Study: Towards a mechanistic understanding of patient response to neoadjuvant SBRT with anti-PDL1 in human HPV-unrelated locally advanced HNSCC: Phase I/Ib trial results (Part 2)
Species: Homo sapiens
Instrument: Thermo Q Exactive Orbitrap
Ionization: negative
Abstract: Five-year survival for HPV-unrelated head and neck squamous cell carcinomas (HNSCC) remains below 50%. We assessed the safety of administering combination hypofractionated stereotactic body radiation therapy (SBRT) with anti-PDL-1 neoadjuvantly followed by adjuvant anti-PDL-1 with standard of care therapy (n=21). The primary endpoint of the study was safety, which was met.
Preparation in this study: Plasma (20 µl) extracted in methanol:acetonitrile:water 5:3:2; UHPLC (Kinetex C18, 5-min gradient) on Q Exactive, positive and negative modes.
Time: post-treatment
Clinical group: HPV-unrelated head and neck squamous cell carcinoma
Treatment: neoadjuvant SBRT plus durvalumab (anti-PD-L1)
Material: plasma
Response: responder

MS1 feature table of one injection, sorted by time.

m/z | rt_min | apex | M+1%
155.082 | 1.82 | 2.0e4 | -
222.066 | 1.82 | 1.8e4 | -
196.842 | 1.82 | 1.5e4 | -
347.162 | 1.82 | 1.5e4 | -
346.050 | 1.82 | 1.4e4 | -
94.924 | 1.82 | 1.3e4 | -
135.970 | 1.82 | 1.2e4 | -
223.063 | 1.82 | 1.0e4 | -
278.051 | 1.82 | 1.0e4 | -
153.066 | 1.82 | 9.9e3 | -
199.133 | 1.82 | 1.2e5 | 9
244.908 | 1.82 | 1.2e5 | -
246.905 | 1.82 | 1.1e5 | -
590.346 | 1.82 | 6.5e4 | 41
135.044 | 1.82 | 5.6e4 | -
267.073 | 1.82 | 5.2e4 | -
443.141 | 1.82 | 4.6e4 | 33
565.334 | 1.82 | 4.6e4 | -
162.019 | 1.82 | 3.0e4 | -
377.022 | 1.82 | 2.9e4 | -
295.155 | 1.82 | 2.8e4 | -
197.118 | 1.82 | 2.7e4 | -
265.093 | 1.82 | 2.6e4 | -
165.091 | 1.82 | 2.3e4 | -
339.003 | 1.82 | 1.7e4 | -
92.926 | 1.82 | 1.6e4 | -
99.924 | 1.82 | 1.6e4 | -
281.248 | 1.82 | 1.5e4 | -
143.045 | 1.82 | 1.4e4 | -
198.839 | 1.82 | 1.2e4 | -
339.181 | 1.82 | 1.0e4 | -
140.034 | 1.82 | 9.5e3 | -
136.890 | 1.83 | 1.2e5 | -
604.362 | 1.83 | 3.8e4 | 30
276.054 | 1.83 | 3.3e4 | -
302.073 | 1.83 | 2.1e4 | -
223.097 | 1.83 | 1.9e4 | -
341.197 | 1.83 | 1.8e4 | -
329.109 | 1.83 | 1.6e4 | -
281.088 | 1.83 | 1.6e4 | -
155.865 | 1.83 | 1.3e4 | -
401.916 | 1.83 | 1.3e4 | -
141.127 | 1.83 | 1.0e4 | -
529.205 | 1.84 | 6.8e4 | -
151.039 | 1.84 | 4.6e4 | -
135.894 | 1.84 | 4.1e4 | -
197.807 | 1.84 | 2.8e4 | -
267.124 | 1.84 | 2.6e4 | -
195.102 | 1.84 | 2.5e4 | -
132.899 | 1.84 | 2.0e4 | -
526.315 | 1.84 | 1.8e4 | -
287.187 | 1.84 | 1.7e4 | -
137.891 | 1.84 | 1.5e4 | -
187.133 | 1.85 | 1.5e5 | -
564.331 | 1.85 | 1.5e5 | -
395.190 | 1.85 | 1.2e5 | -
197.154 | 1.85 | 1.2e4 | -
552.331 | 1.85 | 1.2e4 | -
288.084 | 1.85 | 1.1e4 | -
290.197 | 1.85 | 1.3e5 | -
239.128 | 1.85 | 1.1e5 | -
304.213 | 1.85 | 7.9e4 | -
272.187 | 1.85 | 4.0e4 | -
397.223 | 1.85 | 3.3e4 | -
195.138 | 1.85 | 2.6e4 | -
251.129 | 1.86 | 1.4e5 | -
237.098 | 1.86 | 1.2e5 | -
530.302 | 1.86 | 1.1e5 | 29
211.133 | 1.86 | 1.1e5 | -
345.050 | 1.86 | 9.6e4 | -
283.104 | 1.86 | 9.5e4 | -
578.346 | 1.86 | 8.3e4 | 35
161.099 | 1.86 | 7.3e4 | -
359.065 | 1.86 | 5.8e4 | -
222.120 | 1.86 | 5.8e4 | 27
213.149 | 1.86 | 5.3e4 | -
160.934 | 1.86 | 4.9e4 | -
297.119 | 1.86 | 4.5e4 | -
608.318 | 1.86 | 4.2e4 | -
182.988 | 1.86 | 3.7e4 | -
249.113 | 1.86 | 3.6e4 | -
378.241 | 1.86 | 3.0e4 | -
295.086 | 1.86 | 2.7e4 | -
208.104 | 1.86 | 2.5e4 | -
134.024 | 1.86 | 2.4e4 | -
281.139 | 1.86 | 2.4e4 | -
195.810 | 1.86 | 2.3e4 | -
209.081 | 1.86 | 2.3e4 | -
297.171 | 1.86 | 2.3e4 | -
153.867 | 1.86 | 2.3e4 | -
301.202 | 1.86 | 2.2e4 | -
256.236 | 1.86 | 2.1e4 | -
209.118 | 1.86 | 2.0e4 | -
158.911 | 1.86 | 1.9e4 | -
160.910 | 1.86 | 1.7e4 | -
230.122 | 1.86 | 1.7e4 | -
205.107 | 1.86 | 1.6e4 | -
273.075 | 1.86 | 1.5e4 | -
136.015 | 1.86 | 1.4e4 | -
343.212 | 1.86 | 1.4e4 | -
380.257 | 1.86 | 1.3e4 | -
119.033 | 1.86 | 1.2e4 | -
327.181 | 1.86 | 1.2e4 | -
558.333 | 1.86 | 1.2e4 | -
636.350 | 1.86 | 1.2e4 | -
199.804 | 1.86 | 1.2e4 | -
313.114 | 1.86 | 1.1e4 | -
165.040 | 1.87 | 1.7e5 | -
582.378 | 1.87 | 1.0e5 | 30
225.062 | 1.87 | 5.1e4 | -
301.166 | 1.87 | 2.8e4 | -
245.176 | 1.87 | 1.6e4 | -
419.151 | 1.87 | 1.4e4 | -
288.182 | 1.87 | 1.0e4 | -
189.094 | 1.87 | 1.0e4 | -
115.002 | 1.87 | 1.0e4 | -
193.086 | 1.88 | 1.9e4 | -
141.066 | 1.88 | 1.0e4 | -
169.122 | 1.88 | 3.7e4 | -
223.028 | 1.88 | 2.4e4 | -
449.254 | 1.89 | 1.5e5 | -
163.075 | 1.89 | 8.1e4 | -
310.164 | 1.89 | 5.9e4 | -
254.176 | 1.89 | 5.0e4 | -
278.153 | 1.89 | 4.9e4 | -
227.165 | 1.89 | 2.9e4 | -
225.149 | 1.89 | 1.9e4 | -
281.176 | 1.89 | 8.7e3 | -
119.016 | 1.89 | 8.4e3 | -
240.160 | 1.90 | 1.4e5 | 14
534.984 | 1.90 | 1.3e5 | -
138.018 | 1.90 | 1.0e5 | -
253.144 | 1.90 | 4.6e4 | -
325.166 | 1.90 | 4.2e4 | -
239.094 | 1.90 | 8.6e3 | -
209.154 | 1.90 | 8.0e3 | -
407.208 | 1.91 | 1.1e5 | -
263.129 | 1.91 | 1.0e5 | -
201.149 | 1.91 | 6.7e4 | -
421.223 | 1.91 | 5.9e4 | -
255.114 | 1.91 | 8.9e3 | -
566.346 | 1.91 | 1.5e5 | 33
580.362 | 1.91 | 1.2e5 | 29
315.181 | 1.91 | 3.4e4 | -
309.153 | 1.91 | 1.5e4 | -
802.561 | 1.92 | 1.5e5 | 41
595.289 | 1.92 | 1.2e5 | -
804.575 | 1.92 | 6.1e4 | 43
747.566 | 1.92 | 5.9e4 | 50
135.944 | 1.92 | 5.3e4 | -
219.105 | 1.92 | 5.2e4 | -
761.582 | 1.92 | 4.7e4 | 42
830.592 | 1.92 | 4.6e4 | 49
244.137 | 1.92 | 4.5e4 | -
818.590 | 1.92 | 4.4e4 | 46
828.576 | 1.92 | 3.4e4 | 52
352.206 | 1.92 | 3.1e4 | -
844.607 | 1.92 | 2.7e4 | 58
241.181 | 1.92 | 2.4e4 | -
842.591 | 1.92 | 2.3e4 | 56
79.955 | 1.92 | 2.3e4 | -
556.322 | 1.92 | 2.3e4 | -
429.180 | 1.92 | 2.2e4 | 28
854.591 | 1.92 | 2.0e4 | 62
137.939 | 1.92 | 1.8e4 | -
792.531 | 1.92 | 1.5e4 | -
775.597 | 1.92 | 1.4e4 | -
857.675 | 1.92 | 1.4e4 | -
168.029 | 1.92 | 1.3e4 | -
389.274 | 1.92 | 1.2e4 | -
868.607 | 1.92 | 1.2e4 | 74
311.186 | 1.92 | 1.1e4 | -
745.550 | 1.92 | 1.1e4 | -
377.290 | 1.92 | 1.0e4 | -
259.191 | 1.92 | 1.0e4 | -
309.280 | 1.92 | 1.0e4 | -
855.660 | 1.92 | 9.0e3 | -
444.143 | 1.92 | 8.7e3 | -
852.575 | 1.92 | 8.5e3 | -
789.612 | 1.92 | 8.0e3 | -
759.565 | 1.92 | 7.6e3 | -
403.252 | 1.92 | 7.2e3 | -
329.288 | 1.92 | 6.9e3 | -
219.088 | 1.92 | 6.7e3 | -
733.550 | 1.92 | 6.3e3 | -
788.544 | 1.92 | 5.8e3 | -
816.576 | 1.93 | 9.7e4 | 45
150.001 | 1.93 | 9.2e4 | -
826.561 | 1.93 | 4.1e4 | 49
275.169 | 1.93 | 2.1e4 | -
125.096 | 1.93 | 1.1e4 | -
773.581 | 1.93 | 9.4e3 | -
313.202 | 1.93 | 8.9e3 | -
850.559 | 1.93 | 6.6e3 | -
843.659 | 1.93 | 5.9e3 | -
333.207 | 1.94 | 1.7e5 | 18
453.271 | 1.94 | 5.6e4 | 23
256.192 | 1.94 | 5.6e4 | -
840.576 | 1.94 | 3.1e4 | 48
357.123 | 1.94 | 2.4e4 | -
411.170 | 1.94 | 1.7e4 | -
377.301 | 1.94 | 1.0e4 | -
306.201 | 1.94 | 8.4e3 | -
866.591 | 1.94 | 6.7e3 | -
271.228 | 1.94 | 6.0e3 | -
255.160 | 1.95 | 1.7e5 | 15
279.164 | 1.95 | 1.4e5 | -
365.164 | 1.95 | 7.7e4 | 19
283.191 | 1.95 | 6.2e4 | -
290.197 | 1.95 | 5.7e4 | -
221.103 | 1.95 | 2.0e4 | -
268.192 | 1.95 | 1.9e4 | -
349.202 | 1.95 | 1.8e4 | -
329.233 | 1.95 | 1.7e4 | -
183.010 | 1.95 | 1.6e4 | -
327.218 | 1.95 | 1.4e4 | -
616.362 | 1.95 | 1.2e4 | -
403.288 | 1.95 | 1.1e4 | -
287.223 | 1.95 | 1.1e4 | -
446.171 | 1.95 | 6.8e3 | -
597.305 | 1.96 | 7.4e4 | -
152.034 | 1.96 | 3.8e4 | -
608.318 | 1.96 | 3.4e4 | 29
269.176 | 1.96 | 2.4e4 | -
622.333 | 1.96 | 2.0e4 | -
196.134 | 1.96 | 2.0e4 | -
272.187 | 1.96 | 1.9e4 | -
197.082 | 1.96 | 9.0e3 | -
800.544 | 1.96 | 8.7e3 | -
814.560 | 1.96 | 7.6e3 | -
636.349 | 1.96 | 7.5e3 | -
810.530 | 1.96 | 7.0e3 | -
281.125 | 1.96 | 6.5e3 | -
353.200 | 1.97 | 1.1e5 | -
305.216 | 1.97 | 8.1e4 | 20
141.091 | 1.97 | 6.9e4 | -
433.236 | 1.97 | 1.9e4 | -
537.331 | 1.97 | 1.5e4 | -
407.265 | 1.97 | 1.3e4 | -
329.197 | 1.97 | 1.1e4 | -
443.196 | 1.97 | 8.6e3 | -
192.077 | 1.97 | 5.2e3 | -
215.165 | 1.97 | 9.4e4 | -
557.321 | 1.97 | 4.9e4 | 25
323.190 | 1.97 | 4.1e4 | -
612.261 | 1.97 | 1.9e4 | -
121.101 | 1.97 | 1.7e4 | -
371.138 | 1.97 | 1.6e4 | -
425.185 | 1.97 | 1.2e4 | -
383.175 | 1.97 | 8.8e3 | -
361.278 | 1.97 | 7.9e3 | -
417.267 | 1.97 | 5.5e3 | -
199.133 | 1.98 | 1.4e5 | 11
112.987 | 1.98 | 1.7e4 | -
270.208 | 1.99 | 1.1e5 | -
213.149 | 1.99 | 7.1e4 | 11
307.195 | 1.99 | 3.7e4 | -
367.215 | 1.99 | 2.6e4 | -
285.207 | 1.99 | 1.7e4 | -
284.195 | 1.99 | 9.7e3 | -
201.149 | 2.00 | 4.3e4 | -
177.091 | 2.00 | 3.9e4 | -
257.176 | 2.01 | 1.3e5 | 15
335.223 | 2.01 | 2.7e4 | -
506.323 | 2.01 | 1.4e4 | -
281.176 | 2.01 | 1.1e4 | -
237.149 | 2.01 | 8.2e3 | -
556.318 | 2.02 | 3.6e4 | -
583.337 | 2.02 | 1.1e4 | -
343.213 | 2.02 | 1.1e4 | -
855.660 | 2.02 | 5.2e3 | -
391.288 | 2.02 | 1.1e4 | -
167.107 | 2.03 | 1.9e4 | -
229.180 | 2.03 | 1.8e4 | -
193.086 | 2.03 | 1.3e4 | -
223.028 | 2.04 | 4.8e4 | -
792.532 | 2.04 | 1.2e4 | 58
443.242 | 2.04 | 9.8e3 | -
155.107 | 2.04 | 9.8e3 | -
367.262 | 2.04 | 6.9e3 | -
766.539 | 2.04 | 6.7e3 | -
239.059 | 2.05 | 1.3e5 | -
341.174 | 2.05 | 9.4e3 | -
856.605 | 2.05 | 7.1e3 | -
871.691 | 2.05 | 6.2e3 | -
520.393 | 2.05 | 5.4e3 | -
271.191 | 2.06 | 2.4e4 | -
114.008 | 2.06 | 1.0e4 | -
293.176 | 2.07 | 9.4e4 | -
282.207 | 2.08 | 4.4e4 | -
191.093 | 2.08 | 1.3e4 | -
214.109 | 2.08 | 9.2e3 | -
176.082 | 2.08 | 8.1e3 | -
227.165 | 2.10 | 9.4e4 | -
114.008 | 2.10 | 4.3e4 | -
169.122 | 2.12 | 6.8e4 | -
285.207 | 2.12 | 3.5e4 | -
228.089 | 2.12 | 1.6e4 | -
175.036 | 2.12 | 1.4e4 | -
243.100 | 2.13 | 1.9e4 | -
154.027 | 2.13 | 7.9e4 | -
473.217 | 2.13 | 6.8e4 | -
459.202 | 2.13 | 4.3e4 | -
519.390 | 2.14 | 2.1e4 | -
205.036 | 2.14 | 1.9e4 | -
149.082 | 2.14 | 1.7e4 | -
366.221 | 2.15 | 2.2e4 | -
114.029 | 2.15 | 2.1e4 | -
249.089 | 2.15 | 1.8e4 | -
311.223 | 2.17 | 1.3e5 | -
114.008 | 2.17 | 1.5e5 | -
93.019 | 2.17 | 1.5e5 | -
154.027 | 2.17 | 1.5e5 | -
121.039 | 2.17 | 1.3e5 | -
79.016 | 2.17 | 1.2e5 | -
187.049 | 2.17 | 8.0e4 | -
209.021 | 2.17 | 7.1e4 | -
173.009 | 2.17 | 6.5e4 | -
197.021 | 2.17 | 5.5e4 | -
148.001 | 2.17 | 5.2e4 | -
66.016 | 2.17 | 5.2e4 | -
147.006 | 2.17 | 5.0e4 | -
184.038 | 2.17 | 4.3e4 | -
210.065 | 2.17 | 4.1e4 | -
196.038 | 2.17 | 3.2e4 | -
172.070 | 2.17 | 3.1e4 | -
174.005 | 2.17 | 3.1e4 | -
236.032 | 2.17 | 2.8e4 | -
94.028 | 2.17 | 2.8e4 | -
193.038 | 2.17 | 2.6e4 | -
198.061 | 2.17 | 2.2e4 | -
161.022 | 2.17 | 2.2e4 | -
157.034 | 2.19 | 4.8e4 | -
227.068 | 2.20 | 1.3e5 | -
148.033 | 2.20 | 1.2e5 | -
91.012 | 2.20 | 1.1e5 | -
99.990 | 2.20 | 9.1e4 | -
140.009 | 2.20 | 7.9e4 | -
93.027 | 2.20 | 7.8e4 | -
100.014 | 2.20 | 7.3e4 | -
188.020 | 2.20 | 7.0e4 | -
75.007 | 2.20 | 6.8e4 | -
118.014 | 2.20 | 6.7e4 | -
215.032 | 2.20 | 6.6e4 | -
125.017 | 2.20 | 6.3e4 | -
185.021 | 2.20 | 4.9e4 | -
113.034 | 2.20 | 4.7e4 | -
150.017 | 2.20 | 4.6e4 | -
122.011 | 2.20 | 4.2e4 | -
109.027 | 2.20 | 4.1e4 | -
149.022 | 2.20 | 4.0e4 | -
112.998 | 2.20 | 4.0e4 | -
220.037 | 2.20 | 3.9e4 | -
137.009 | 2.20 | 3.8e4 | -
141.029 | 2.20 | 3.8e4 | -
96.031 | 2.20 | 3.7e4 | -
231.063 | 2.20 | 3.7e4 | -
134.022 | 2.20 | 3.7e4 | -
189.028 | 2.20 | 3.6e4 | -
105.027 | 2.20 | 3.4e4 | -
268.059 | 2.20 | 3.1e4 | -
197.065 | 2.20 | 2.2e4 | -
171.041 | 2.21 | 1.4e5 | -
105.032 | 2.21 | 1.3e5 | -
123.006 | 2.21 | 1.1e5 | -
173.033 | 2.21 | 9.2e4 | -
109.998 | 2.21 | 8.2e4 | -
240.064 | 2.21 | 6.7e4 | -
164.033 | 2.21 | 5.0e4 | -
157.038 | 2.21 | 4.5e4 | -
132.042 | 2.21 | 4.5e4 | -
199.049 | 2.21 | 4.3e4 | -
226.048 | 2.21 | 4.1e4 | -
226.060 | 2.21 | 3.2e4 | -
182.034 | 2.21 | 3.1e4 | -
173.069 | 2.21 | 2.9e4 | -
279.075 | 2.21 | 2.6e4 | -
183.018 | 2.21 | 2.5e4 | -
205.026 | 2.21 | 2.5e4 | -
175.061 | 2.21 | 1.6e5 | -
365.218 | 2.21 | 1.6e5 | -
106.016 | 2.21 | 1.2e5 | -
189.041 | 2.21 | 1.1e5 | -
104.011 | 2.21 | 1.0e5 | -
170.010 | 2.21 | 1.0e5 | -
165.020 | 2.21 | 9.6e4 | -
181.026 | 2.21 | 8.2e4 | -
206.046 | 2.21 | 7.9e4 | -
77.013 | 2.21 | 7.8e4 | -
105.008 | 2.21 | 7.8e4 | -
210.053 | 2.21 | 7.2e4 | -
160.033 | 2.21 | 6.7e4 | -
190.072 | 2.21 | 6.5e4 | -
176.045 | 2.21 | 5.5e4 | -
179.056 | 2.21 | 5.5e4 | -
219.042 | 2.21 | 5.4e4 | -
208.026 | 2.21 | 5.2e4 | -
222.041 | 2.21 | 5.2e4 | -
196.050 | 2.21 | 5.0e4 | -
139.014 | 2.21 | 4.2e4 | -
